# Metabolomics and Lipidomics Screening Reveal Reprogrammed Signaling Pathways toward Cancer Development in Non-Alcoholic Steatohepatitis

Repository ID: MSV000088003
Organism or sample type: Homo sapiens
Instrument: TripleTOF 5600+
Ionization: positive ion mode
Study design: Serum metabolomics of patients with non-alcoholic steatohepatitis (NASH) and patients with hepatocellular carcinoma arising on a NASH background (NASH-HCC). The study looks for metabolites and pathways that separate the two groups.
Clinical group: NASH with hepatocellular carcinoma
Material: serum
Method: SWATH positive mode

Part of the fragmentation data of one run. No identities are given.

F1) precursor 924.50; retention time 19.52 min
          mz    INTENSITY
    503.2512            5
    524.3745            5
    546.3530           95
    547.3547           35
    548.3611            6
    562.3274          100
    563.3270           38
    564.3224           14
    565.3339            4
    903.5410            7
    911.6194            4
    920.6505            6

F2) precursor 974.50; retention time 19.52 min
          mz    INTENSITY
    524.3703           10
    546.3552           65
    547.3569           20
    548.3596            5
    562.3284          100
    563.3322           34
    564.3305           15
    950.5870            5
    952.6235            6
    959.5267            4
    963.5640            4

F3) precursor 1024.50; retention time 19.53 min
          mz    INTENSITY
    524.3708           20
    525.3784            5
    546.3517           54
    547.3535           30
    548.3617            5
    562.3267          100
    563.3278           31
    564.3246           10
   1000.6862            4
   1008.6901            4
   1010.6866            6
   1014.6817            5

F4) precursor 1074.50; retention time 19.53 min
          mz    INTENSITY
    524.3683            8
    525.3735            4
    546.3530           46
    547.3556           12
    562.3290          100
    563.3331           35
    564.3278           20
    565.3420            4
    713.5101            5
   1050.7181            7
   1052.7164            4
   1053.6658            5
   1056.2013            5
   1065.6421            4
   1066.6816            6
   1068.6874           11
   1069.7118           29
   1070.7061           25
   1071.7151            5
   1072.7135            5

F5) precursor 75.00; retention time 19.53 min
          mz    INTENSITY
     53.0021           12
     53.0400            7
     58.0662            5
     59.0501          100
     60.0515           10
     60.0823            4
     61.0368           10
     69.0443           17
     70.0654            8
     73.0630            6

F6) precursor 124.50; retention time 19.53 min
          mz    INTENSITY
     55.0545            9
     58.0657           48
     59.0499           43
     59.0730           23
     65.0391           53
     66.0424            9
     72.0833            9
     73.0645           21
     77.0394           21
     79.0576            9
     81.0714            8
     91.0570           16
     93.0349           13
     93.0589           11
    108.0798           14
    113.1072            8
    117.1022            8
    118.0876          100
    119.0888           10
    121.0295           48
    121.0888           10
    122.0963           19

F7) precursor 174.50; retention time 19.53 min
          mz    INTENSITY
     73.0642           12
     77.0390           11
     91.0547           13
    102.0914           11
    105.0696           15
    115.0558           15
    121.0283           14
    133.0997           13
    135.0462           25
    135.1028           19
    149.0234           97
    150.0261           17
    157.0913           15
    158.0985           25
    158.1551          100
    159.1588           14
    162.1133           26
    163.0426           24
    167.0879           13
    170.0989           18
    171.1465           12
    172.1013           14

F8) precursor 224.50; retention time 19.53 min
          mz    INTENSITY
     57.0692            9
     93.0706            8
    121.0271           12
    141.0016            7
    145.1000           14
    149.0228          100
    150.0260           13
    155.0684           10
    156.0772            9
    159.0648           12
    165.0612           11
    175.1451           10
    177.0522           12
    177.1282            9
    205.1571           63
    206.1631            8
    207.1654           12
    217.1080           16
    219.1775           11
    220.1841           23
    221.1791            8
    222.1074            7

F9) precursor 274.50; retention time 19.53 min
          mz    INTENSITY
    149.0216          100
    150.0250           12
    205.0852            6

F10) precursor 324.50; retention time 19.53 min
          mz    INTENSITY
    107.0491           44
    147.0791           45
    149.0578           80
    181.0849          100
    227.2018           37
    237.1478           56
    277.2124           40
    281.2466           25
    283.2238           43
    295.2209           60
    300.3526           32
    301.1404           84
    304.2947           71
    305.0987           30
    305.2680           53
    307.2431           25
    311.2220           36
    312.3202           24
    313.2471           33
    317.1158           93
    318.1220           26
    321.2245           25

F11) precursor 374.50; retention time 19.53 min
          mz    INTENSITY
     95.0866           12
    106.0874           13
    149.0232           41
    163.0769           14
    227.2036           15
    233.1861           13
    303.2721           17
    313.2509           38
    315.2669           12
    317.2513           17
    319.2678           24
    329.2452           27
    331.2643          100
    332.2650           19
    343.2715           17
    347.2561           26
    349.2787           79
    355.0727           13
    361.2756           20
    362.2780           13
    368.3171           33
    369.3211           17

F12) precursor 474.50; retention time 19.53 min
          mz    INTENSITY
    341.0165           51
    341.3051           78
    401.3131           34
    403.3198           58
    411.3234           44
    421.3328           49
    427.3248           32
    429.0869           41
    429.3380           74
    439.3476           32
    445.1241           48
    445.3347           60
    447.3498          100
    448.3510           39
    451.3558           36
    452.3710           58
    457.2394           48
    461.3228           74
    463.3394           84
    464.3200           39
    465.3529           96
    467.3475           41

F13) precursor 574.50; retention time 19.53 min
          mz    INTENSITY
    104.1070           19
    503.2512           46
    504.2554           18
    505.2546            9
    524.3663            5
    562.3231          100
    563.3274           65
    564.3251           35
    565.3241           12

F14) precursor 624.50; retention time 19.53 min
          mz    INTENSITY
    184.0740           34
    355.0677           35
    356.0726           12
    487.2735           11
    503.2567           17
    546.3560           38
    547.3666           11
    562.3279          100
    563.3284           32
    603.4196           14
    605.4265           10
    609.3701           14
    610.1870           50
    611.1846           41
    611.3594           17
    612.1864           27
    612.3585           13
    613.1819           13
    615.4373           12
    617.4214           24
    620.2888           19
    622.2973           15

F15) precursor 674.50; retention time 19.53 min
          mz    INTENSITY
    184.0735          100
    185.0751            9
    355.0692            7
    546.3625            7
    548.3606            7
    562.3267           34
    563.3291            9
    651.3849            6
    653.4430           10
    654.4558            9
    655.3809           33
    656.3742            8
    656.5084            7
    657.3771           11
    659.3974            9
    661.4435           22
    662.4438            7
    663.4297           16
    665.4420           12
    666.4607           11
    669.2911            6
    669.5012           10

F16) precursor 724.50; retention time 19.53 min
          mz    INTENSITY
    184.0730           46
    503.2550            6
    562.3273           35
    563.3308            9
    564.3243            6
    654.4187            6
    700.4165           15
    701.4139           20
    701.5513            8
    703.5759           37
    704.5684           27
    705.4828           13
    705.5815            8
    706.5179            6
    713.5049           54
    714.4996           23
    715.5151            6
    716.4811            8
    717.5583            6
    718.5694           12
    722.5107          100
    724.5099           15

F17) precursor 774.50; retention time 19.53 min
          mz    INTENSITY
    184.0723           49
    185.0749            5
    562.3233           15
    563.3335            4
    737.4488            7
    756.5422            5
    758.5663          100
    759.5717           50
    760.5723           19
    766.5255           20
    767.5281           14
    768.5394            4

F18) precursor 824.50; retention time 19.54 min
          mz    INTENSITY
    184.0745           41
    503.2533           12
    546.3536           25
    547.3594           12
    562.3268           71
    563.3336           28
    761.4424           20
    804.5455           41
    805.5579           21
    806.5718          100
    807.5770           61
    808.5864           62
    809.5945           20
    810.5611           53
    811.5580           21
    812.5564           15
    816.6081           14
    818.5212           16
    819.5156           14
    820.5239           95
    821.5358           38
    822.5359           27

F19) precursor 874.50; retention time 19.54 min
          mz    INTENSITY
    503.2613           17
    546.3517           53
    547.3667           12
    562.3320          100
    563.3375           31
    564.3325           12
    851.4821           10
    853.4633           13
    854.5832           40
    855.5400           15
    855.5892           17
    856.5678           22
    858.5055           11
    860.6440           16
    861.3319           10
    863.5596           19
    864.5239           10
    868.5338           14
    869.5602            9
    870.0693           11
    870.5732           14
    871.4490           21

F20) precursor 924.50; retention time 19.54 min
          mz    INTENSITY
    503.2521            5
    524.3754            7
    546.3517           90
    547.3525           32
    548.3632            6
    562.3268          100
    563.3295           32
    564.3279           15
    565.3389            4
    904.0348            5
    916.0228            4

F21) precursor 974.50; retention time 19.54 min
          mz    INTENSITY
    503.2492            6
    524.3674           10
    525.3762            4
    546.3515           59
    547.3535           22
    548.3488            5
    562.3265          100
    563.3290           33
    564.3253            9
    962.6199            4
    963.5693            6
    964.6179            6

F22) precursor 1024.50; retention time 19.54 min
          mz    INTENSITY
    524.3698           21
    525.3779            6
    546.3505           52
    547.3524           19
    562.3264          100
    563.3313           36
    564.3292           15
   1002.6620            4
   1008.6400            4
   1010.6965            7
   1022.6558            6

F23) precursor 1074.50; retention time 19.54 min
          mz    INTENSITY
    503.2519            5
    524.3722            9
    546.3489           46
    547.3515           15
    562.3240          100
    563.3271           38
    564.3276           19
   1050.7091           10
   1052.6880           11
   1053.9320            6
   1054.7422            5
   1054.9437            6
   1058.6853            5
   1064.4312            5
   1065.5931            5
   1066.6409            6
   1066.7006            5
   1068.6815            6
   1069.7067           38
   1070.7013           23
   1071.7163           12
   1072.6943            7

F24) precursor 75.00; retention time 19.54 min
          mz    INTENSITY
     53.0031           15
     53.0375           10
     55.0550           12
     58.0627            4
     59.0483          100
     60.0457            6
     60.0764            4
     61.0324           18
     65.0385            6
     69.0435           13

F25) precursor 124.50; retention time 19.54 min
          mz    INTENSITY
     55.0548           11
     58.0661           74
     59.0499           66
     59.0721           23
     65.0394           56
     70.0664           14
     72.0817           18
     73.0659           41
     77.0393           25
     78.0357           11
     79.0563           10
     80.0278           12
     91.0552           12
     93.0345           21
    107.0712           19
    108.0843           13
    109.0693           14
    118.0867          100
    119.0894           14
    121.0297           60
    122.0367           11
    122.0970           21

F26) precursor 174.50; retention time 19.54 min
          mz    INTENSITY
     55.0558           12
     57.0696           13
     65.0379           17
     73.0646           15
    102.0906           21
    105.0690           15
    107.0821           15
    121.0292           21
    121.1019           15
    130.0650           22
    133.0676           15
    135.0436           32
    135.0930           13
    147.0851           13
    149.0236          100
    150.0260           28
    158.1019           20
    158.1545           98
    159.1547           18
    162.1118           23
    163.0404           23
    170.0942           14

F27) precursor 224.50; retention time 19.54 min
          mz    INTENSITY
     57.0690            9
     91.0528           10
     93.0705           11
    105.0682           13
    118.0596           11
    119.0824           10
    121.0296           11
    129.0665            8
    135.1154            9
    147.1171            8
    149.0216          100
    150.0262           10
    155.0658            9
    159.0645           19
    177.1292            8
    203.1474            9
    205.1559           41
    206.1707            8
    207.1655           16
    217.1116           10
    219.1730            8
    220.1826           14

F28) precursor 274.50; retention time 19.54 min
          mz    INTENSITY
    149.0219          100
    150.0249           38
    205.0837            7

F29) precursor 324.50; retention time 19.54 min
          mz    INTENSITY
    107.0503           36
    133.0960           16
    147.0810           28
    149.0604           51
    181.0861          100
    182.0904           12
    227.2012           17
    237.1501           71
    277.2193           19
    283.2258           14
    295.2314           34
    300.3560           12
    301.1456           38
    304.3031           29
    305.2704           30
    310.2429           18
    311.2381           14
    312.3298           13
    313.2552           18
    317.1158           63
    318.1232           18
    319.2482           14

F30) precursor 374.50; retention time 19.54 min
          mz    INTENSITY
    135.1148           13
    149.0228           46
    227.1997           14
    233.1920           17
    301.2545           15
    303.2638           27
    313.2536           25
    319.2611           18
    329.2448           20
    331.2630          100
    332.2649           31
    333.2721           16
    343.2622           27
    347.2557           21
    349.2727           82
    350.2816           32
    357.2809           13
    361.2740           24
    362.2953           16
    365.2120           12
    367.2881           18
    368.3101           34
